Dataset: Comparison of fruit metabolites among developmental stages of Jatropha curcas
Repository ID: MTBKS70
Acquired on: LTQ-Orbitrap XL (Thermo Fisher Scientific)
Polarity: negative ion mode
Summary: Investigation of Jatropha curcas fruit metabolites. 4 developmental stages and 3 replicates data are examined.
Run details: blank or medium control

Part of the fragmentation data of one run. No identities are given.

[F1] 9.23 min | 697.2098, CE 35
strong (>30%): 207.1122 304.2115 347.8576
medium (5-30%): 270.2312 287.1826 311.3802 346.3616 416.3616 537.6859 556.2064 592.8805 619.1422 638.5939 653.0092

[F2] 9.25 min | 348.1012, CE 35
strong (>30%): 207.1105 304.1309

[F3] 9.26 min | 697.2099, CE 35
strong (>30%): 207.0500 304.0572 347.9163
medium (5-30%): 233.2204 459.3083 515.1354 538.2444 541.1155 593.0295 619.0985
weak (<5%): 460.1100 653.7167

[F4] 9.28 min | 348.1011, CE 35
strong (>30%): 207.1168 304.0778

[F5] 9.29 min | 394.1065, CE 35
strong (>30%): 347.7508
medium (5-30%): 164.7871 348.4409

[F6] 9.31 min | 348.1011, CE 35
strong (>30%): 207.0481 304.0370

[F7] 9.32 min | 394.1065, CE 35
strong (>30%): 347.9380
medium (5-30%): 207.3288 313.6220 321.9210 350.9983

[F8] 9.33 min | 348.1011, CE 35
strong (>30%): 207.0189 304.0727

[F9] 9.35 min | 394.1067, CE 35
strong (>30%): 347.9916
medium (5-30%): 248.9301 336.9090

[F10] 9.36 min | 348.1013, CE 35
strong (>30%): 207.0722 304.0379

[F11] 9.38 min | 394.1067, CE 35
strong (>30%): 207.0086 347.2133 348.2387

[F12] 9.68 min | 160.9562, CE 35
strong (>30%): 124.9406 130.9845
medium (5-30%): 59.0106 80.9596 85.0502 89.0703 97.0822 99.0905 112.8708 143.0247
weak (<5%): 87.0535

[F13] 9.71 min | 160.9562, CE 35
strong (>30%): 124.9895
medium (5-30%): 85.0400 88.9973 97.1257 143.1483

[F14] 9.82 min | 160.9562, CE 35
strong (>30%): 124.9508 131.1044
medium (5-30%): 83.1101 89.0268 97.0636 101.0517 113.1142 116.9576 133.0551 143.1589
weak (<5%): 81.0111 99.0291

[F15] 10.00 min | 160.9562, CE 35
strong (>30%): 124.9361 131.1157
medium (5-30%): 83.0187 85.1174 88.9595 97.0214 113.0268 114.9277 117.0211 143.0420
weak (<5%): 86.9789 99.0051 133.0654 141.1829

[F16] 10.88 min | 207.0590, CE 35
strong (>30%): 74.0843 161.1323 173.0335
medium (5-30%): 162.9669 189.1737

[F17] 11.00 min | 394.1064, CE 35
strong (>30%): 347.9824

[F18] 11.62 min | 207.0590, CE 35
strong (>30%): 161.1039 162.9626 173.0444
medium (5-30%): 73.9755 189.1168

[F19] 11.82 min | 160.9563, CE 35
strong (>30%): 125.0130 131.0034
medium (5-30%): 82.9761 85.1038 97.0150 113.1264 133.0897 143.1555
weak (<5%): 100.9509

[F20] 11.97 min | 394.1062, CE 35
strong (>30%): 348.0782
medium (5-30%): 304.0608 332.4258 358.2191

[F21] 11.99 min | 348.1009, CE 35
strong (>30%): 207.0445 304.0518

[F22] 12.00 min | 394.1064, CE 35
strong (>30%): 347.9197
medium (5-30%): 195.0427 207.1185 248.0170 334.9299 346.9961 358.0503 366.0764 376.0075

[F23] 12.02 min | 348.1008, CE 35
strong (>30%): 207.0884 304.0508

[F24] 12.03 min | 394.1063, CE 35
strong (>30%): 322.0067 330.7816 336.2487 347.3782 348.0696 376.0969

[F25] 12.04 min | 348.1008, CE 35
strong (>30%): 207.0271 304.0437

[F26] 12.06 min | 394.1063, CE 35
strong (>30%): 348.0172 352.4292
medium (5-30%): 207.0119 271.2476

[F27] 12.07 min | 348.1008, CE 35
strong (>30%): 207.0388 304.0520

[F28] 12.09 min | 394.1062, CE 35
strong (>30%): 347.9829
medium (5-30%): 271.2389 306.0406 321.2938
weak (<5%): 234.1646

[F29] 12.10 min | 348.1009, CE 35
strong (>30%): 207.0430 304.1003

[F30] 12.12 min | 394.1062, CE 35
strong (>30%): 347.7953
medium (5-30%): 316.3387 329.5538 350.0094

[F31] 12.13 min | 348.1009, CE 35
strong (>30%): 207.0261 304.0348

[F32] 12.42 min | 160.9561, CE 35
strong (>30%): 125.0550
medium (5-30%): 82.9240 89.1123 96.9960 114.9219 131.0702 132.9887 143.1153

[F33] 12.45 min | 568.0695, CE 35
strong (>30%): 207.0816 347.7820
medium (5-30%): 218.9749 304.1708

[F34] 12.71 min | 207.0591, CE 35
strong (>30%): 74.0046 161.0012 173.0965
medium (5-30%): 163.0605 189.0862

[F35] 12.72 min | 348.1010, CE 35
strong (>30%): 207.1265 304.0605

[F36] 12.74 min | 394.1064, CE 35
strong (>30%): 331.2026 347.9717
medium (5-30%): 219.1945 337.1362 376.7239

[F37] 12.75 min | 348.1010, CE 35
strong (>30%): 207.0742 304.0574

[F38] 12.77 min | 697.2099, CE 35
strong (>30%): 207.2120 304.0767 347.8893
medium (5-30%): 387.3521 463.9042 575.1660 581.9904 619.0720 653.1053

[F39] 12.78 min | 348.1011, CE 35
strong (>30%): 207.0360 303.9973

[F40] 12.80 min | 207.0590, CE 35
strong (>30%): 73.9574 161.1092 163.0036 173.0465
medium (5-30%): 189.1508

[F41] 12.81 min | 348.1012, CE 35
strong (>30%): 207.0335 304.0884

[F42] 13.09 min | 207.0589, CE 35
strong (>30%): 73.9923 161.1294 163.0343 173.1257
medium (5-30%): 189.0713
weak (<5%): 133.9968

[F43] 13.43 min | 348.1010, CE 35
strong (>30%): 207.0627 304.0745

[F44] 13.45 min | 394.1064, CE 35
strong (>30%): 347.9664
medium (5-30%): 218.9967 288.0997 373.8643

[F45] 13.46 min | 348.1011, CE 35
strong (>30%): 207.0420 304.0602

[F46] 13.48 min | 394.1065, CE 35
strong (>30%): 347.9813
medium (5-30%): 331.1236 347.2407 376.0667

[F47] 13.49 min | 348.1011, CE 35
strong (>30%): 207.0635 304.0596

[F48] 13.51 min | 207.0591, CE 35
strong (>30%): 73.9945 161.0873 173.0706
medium (5-30%): 162.9987 189.1426

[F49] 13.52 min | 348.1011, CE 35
strong (>30%): 207.0526 304.0357

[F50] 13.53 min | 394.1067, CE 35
strong (>30%): 301.1442 316.3364 331.3088 347.2888 348.0940

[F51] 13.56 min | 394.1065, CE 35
strong (>30%): 335.9003 348.1426
medium (5-30%): 181.0328 217.8253 218.9713 335.2046 337.2298 376.3447

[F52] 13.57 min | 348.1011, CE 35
strong (>30%): 207.0313 304.0778

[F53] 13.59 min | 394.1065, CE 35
strong (>30%): 347.8911
medium (5-30%): 171.9785 237.9846 319.7659 349.9072 360.3930

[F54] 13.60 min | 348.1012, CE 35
strong (>30%): 207.0542 304.0772

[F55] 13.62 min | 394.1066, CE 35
strong (>30%): 347.8981 371.8367
medium (5-30%): 196.2496 207.0504 220.1069 350.1715

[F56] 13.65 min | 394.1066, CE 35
strong (>30%): 293.0122 347.9423
medium (5-30%): 312.0055 316.2080 326.8161 335.9069 372.0308

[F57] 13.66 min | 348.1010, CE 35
strong (>30%): 207.0896 304.1004

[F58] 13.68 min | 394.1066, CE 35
strong (>30%): 347.8587
medium (5-30%): 221.0237 274.0490 349.7090

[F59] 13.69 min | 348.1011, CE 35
strong (>30%): 207.0481 304.0586

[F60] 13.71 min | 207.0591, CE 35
strong (>30%): 161.0765 173.1492
medium (5-30%): 74.0370 163.0564 189.1287
